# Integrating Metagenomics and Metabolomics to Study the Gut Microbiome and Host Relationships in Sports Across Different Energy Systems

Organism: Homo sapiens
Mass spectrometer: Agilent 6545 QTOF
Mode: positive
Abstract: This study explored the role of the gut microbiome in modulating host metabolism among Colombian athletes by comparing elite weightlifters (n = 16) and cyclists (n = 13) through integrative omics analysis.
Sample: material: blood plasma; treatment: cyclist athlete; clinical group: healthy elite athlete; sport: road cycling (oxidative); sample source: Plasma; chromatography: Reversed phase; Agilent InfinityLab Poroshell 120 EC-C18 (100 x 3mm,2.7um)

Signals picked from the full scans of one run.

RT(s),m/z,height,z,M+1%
668,791.491,3.6e3,-,-
668,637.419,3.5e3,-,-
668,799.482,3.2e3,-,-
668,802.989,2.7e3,2,102
668,588.314,2.6e3,1,53
668,591.261,2.4e3,-,-
668,578.258,2.2e3,-,-
668,832.966,1.8e3,-,-
668,166.062,1.6e3,-,-
668,807.336,1.1e3,-,-
669,281.296,7.3e3,-,-
669,1090.128,6.1e3,2,185
669,1074.656,6.1e3,2,160
669,803.986,5.7e3,2,74
669,558.795,4.6e3,-,-
669,818.461,4.2e3,2,133
669,820.464,3.0e3,-,-
669,615.263,2.6e3,1,47
669,1077.155,2.4e3,-,-
669,81.938,2.3e3,-,-
669,240.100,2.2e3,-,-
669,810.978,2.0e3,-,-
669,551.313,2.0e3,2,110
669,639.263,1.3e3,-,-
670,643.257,6.5e3,-,-
670,815.987,5.4e3,2,64
670,445.296,4.1e3,-,-
670,598.260,2.9e3,1,49
670,571.298,2.8e3,-,-
670,830.463,2.8e3,2,144
670,814.990,2.5e3,2,68
670,507.248,2.4e3,-,-
670,642.248,2.1e3,-,-
670,572.297,2.0e3,-,-
670,889.344,1.9e3,1,54
670,602.257,1.9e3,-,-
670,712.328,1.8e3,-,-
670,527.332,1.7e3,-,-
670,570.795,1.6e3,-,-
670,609.253,1.5e3,-,-
